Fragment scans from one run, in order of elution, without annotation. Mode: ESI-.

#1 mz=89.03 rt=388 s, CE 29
87.91 (16) 88.83 (100)

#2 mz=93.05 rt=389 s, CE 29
59.91 (1) 73.88 (1) 92.81 (100)

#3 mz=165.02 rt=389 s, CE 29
72.83 (9) 73.75 (37) 74.79 (26)
75.79 (8) 86.75 (10) 92.84 (22)
99.84 (7) 100.90 (27) 101.89 (81)
102.82 (17) 119.06 (13) 120.92 (57)
131.92 (10) 132.86 (34) 134.01 (14)
136.00 (30) 137.02 (100) 146.05 (10)
146.93 (25) 148.86 (55) 149.83 (7)
164.97 (28)

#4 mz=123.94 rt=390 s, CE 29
59.85 (10) 61.73 (92) 79.16 (14)
79.85 (56) 90.74 (2) 91.75 (16)
92.81 (9) 94.89 (3) 103.89 (12)
104.71 (53) 105.74 (8) 123.76 (100)

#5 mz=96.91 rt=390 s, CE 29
52.73 (4) 96.73 (100)

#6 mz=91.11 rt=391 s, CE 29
89.81 (10) 90.78 (100)

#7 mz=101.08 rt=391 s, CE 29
54.91 (1) 56.89 (1) 81.76 (2)
100.75 (100)

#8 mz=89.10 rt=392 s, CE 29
87.89 (8) 88.75 (100)

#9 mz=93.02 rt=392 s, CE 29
61.94 (1) 72.89 (1) 89.98 (1)
92.80 (100)

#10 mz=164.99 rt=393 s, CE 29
60.80 (9) 73.83 (33) 74.86 (25)
75.91 (11) 86.84 (12) 92.89 (15)
101.12 (29) 101.84 (68) 102.83 (23)
117.89 (8) 119.84 (9) 120.84 (61)
131.75 (6) 133.00 (29) 134.00 (11)
135.91 (25) 136.82 (100) 145.99 (8)
147.04 (28) 148.75 (67) 150.02 (9)
165.04 (27)

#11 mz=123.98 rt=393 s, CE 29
59.76 (7) 61.78 (100) 79.09 (14)
79.72 (74) 81.81 (2) 90.23 (5)
91.82 (9) 92.73 (8) 103.89 (30)
104.86 (58) 105.90 (10) 123.76 (79)

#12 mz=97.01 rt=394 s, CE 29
52.67 (3) 96.73 (100)

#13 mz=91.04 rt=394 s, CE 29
72.88 (1) 90.77 (100)

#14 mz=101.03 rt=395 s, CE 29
70.98 (1) 72.84 (1) 81.77 (2)
100.82 (100)

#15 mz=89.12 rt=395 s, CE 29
58.96 (40) 74.91 (100)

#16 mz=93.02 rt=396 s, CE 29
73.06 (1) 75.05 (1) 92.83 (100)

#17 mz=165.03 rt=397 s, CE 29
59.97 (8) 73.85 (32) 74.79 (22)
75.92 (16) 86.74 (12) 92.90 (12)
100.79 (15) 101.71 (77) 102.76 (14)
103.77 (8) 105.94 (7) 120.09 (18)
120.82 (49) 131.81 (12) 132.89 (26)
133.79 (13) 134.89 (7) 135.85 (24)
136.81 (100) 147.01 (31) 148.70 (88)
164.93 (23)

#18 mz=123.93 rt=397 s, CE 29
59.71 (6) 61.75 (100) 79.15 (22)
79.78 (60) 91.90 (10) 92.78 (5)
94.84 (2) 103.75 (12) 104.91 (23)
105.88 (6) 123.95 (58)

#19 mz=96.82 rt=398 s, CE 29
52.08 (1) 52.71 (3) 96.64 (100)

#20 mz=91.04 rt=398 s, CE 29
59.04 (1) 71.97 (1) 90.72 (100)

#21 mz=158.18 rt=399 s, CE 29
112.89 (1) 114.82 (1) 139.00 (1)
140.02 (1) 158.06 (100)

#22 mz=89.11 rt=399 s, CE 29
75.93 (1) 88.76 (100)

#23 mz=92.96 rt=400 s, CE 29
59.93 (1) 92.73 (100)

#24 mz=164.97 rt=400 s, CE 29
59.87 (8) 60.87 (7) 73.84 (29)
74.71 (18) 86.82 (14) 92.86 (17)
100.76 (23) 101.77 (84) 102.81 (23)
119.87 (9) 120.80 (58) 131.67 (11)
132.85 (26) 133.76 (11) 134.91 (8)
135.80 (23) 136.76 (100) 146.65 (16)
147.81 (12) 148.86 (85) 149.88 (14)
164.99 (32)

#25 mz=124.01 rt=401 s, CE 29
61.72 (100) 79.15 (36) 79.81 (59)
91.68 (5) 92.92 (3) 103.91 (9)
104.87 (15) 105.71 (2) 123.78 (68)

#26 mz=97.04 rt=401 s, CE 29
52.53 (3) 96.84 (100)

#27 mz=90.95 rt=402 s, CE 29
71.89 (1) 88.98 (1) 90.76 (100)

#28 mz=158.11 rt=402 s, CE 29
111.72 (1) 112.80 (2) 113.91 (1)
114.96 (1) 124.96 (1) 139.01 (1)
158.05 (100)

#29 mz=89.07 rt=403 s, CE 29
70.91 (1) 88.70 (100)

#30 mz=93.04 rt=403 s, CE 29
60.71 (1) 72.97 (1) 73.95 (1)
92.75 (100)

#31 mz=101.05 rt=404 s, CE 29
55.90 (1) 73.88 (1) 74.92 (1)
81.82 (2) 100.78 (100)

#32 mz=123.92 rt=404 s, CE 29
61.79 (100) 79.46 (83) 91.89 (6)
92.92 (4) 103.81 (5) 104.85 (24)
105.79 (2) 123.87 (55)

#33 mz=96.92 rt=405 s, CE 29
52.79 (2) 96.71 (100)

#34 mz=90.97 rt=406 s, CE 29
70.92 (1) 90.89 (100)

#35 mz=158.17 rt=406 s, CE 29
96.90 (1) 110.98 (1) 111.83 (1)
112.77 (2) 113.97 (1) 138.97 (2)
158.09 (100)

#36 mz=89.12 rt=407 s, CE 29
59.06 (100)

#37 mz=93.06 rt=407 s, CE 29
62.05 (1) 72.91 (1) 89.98 (1)
92.73 (100)

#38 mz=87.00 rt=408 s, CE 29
85.69 (14) 86.74 (100)

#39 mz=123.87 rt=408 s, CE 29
59.77 (3) 61.72 (100) 79.16 (25)
79.78 (52) 90.93 (3) 91.87 (4)
103.89 (5) 104.84 (15) 105.91 (4)
123.88 (40)

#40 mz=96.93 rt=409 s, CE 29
52.72 (4) 96.76 (100)

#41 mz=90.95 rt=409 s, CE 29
70.97 (1) 71.92 (1) 89.27 (2)
90.77 (100)

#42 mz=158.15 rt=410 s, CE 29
111.97 (2) 112.91 (2) 128.95 (1)
138.89 (3) 139.83 (1) 140.94 (1)
157.94 (100)

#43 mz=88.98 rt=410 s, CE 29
70.88 (1) 88.84 (100)

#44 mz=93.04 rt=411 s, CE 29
91.78 (5) 92.69 (100)

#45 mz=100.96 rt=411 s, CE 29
72.84 (2) 74.99 (1) 81.75 (2)
100.80 (100)

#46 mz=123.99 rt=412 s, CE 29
61.69 (100) 78.31 (3) 79.68 (77)
104.05 (7) 104.91 (8) 105.64 (4)
123.84 (53)

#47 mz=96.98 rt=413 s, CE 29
52.71 (3) 96.80 (100)

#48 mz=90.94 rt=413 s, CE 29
88.87 (1) 90.65 (100)

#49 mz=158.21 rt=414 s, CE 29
96.90 (1) 111.14 (1) 111.89 (1)
113.03 (1) 138.96 (2) 158.05 (100)

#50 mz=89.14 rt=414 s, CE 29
87.78 (6) 88.69 (100)

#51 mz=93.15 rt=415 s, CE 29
60.75 (100)

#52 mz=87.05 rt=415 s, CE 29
85.74 (9) 86.70 (100)

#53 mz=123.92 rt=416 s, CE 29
59.81 (3) 61.76 (100) 79.49 (89)
80.47 (3) 91.91 (2) 92.79 (3)
103.90 (3) 104.81 (11) 105.85 (3)
123.93 (60)

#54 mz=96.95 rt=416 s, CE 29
52.60 (3) 96.73 (100)

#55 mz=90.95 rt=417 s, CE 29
73.05 (1) 88.98 (1) 90.67 (100)

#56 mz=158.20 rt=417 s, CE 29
96.89 (1) 111.87 (1) 112.90 (2)
113.92 (1) 139.10 (1) 140.83 (1)
158.08 (100)

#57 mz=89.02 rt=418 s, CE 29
58.03 (1) 70.93 (1) 74.89 (1)
88.73 (100)

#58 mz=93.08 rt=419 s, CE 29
58.90 (1) 61.95 (1) 73.93 (1)
92.77 (100)

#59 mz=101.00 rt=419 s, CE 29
72.77 (1) 81.84 (2) 83.04 (1)
83.88 (1) 100.79 (100)

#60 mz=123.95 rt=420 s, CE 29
61.69 (100) 79.63 (87) 91.76 (4)
92.85 (4) 103.89 (5) 104.82 (10)
105.81 (3) 123.85 (39)

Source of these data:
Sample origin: Nicotiana tabacum
Sample: strain: White Burley; material: leaf; method: LC-MS negative ion mode, Thermo LTQ
Study: M-CMV infected Nicotiana tabacum
Repository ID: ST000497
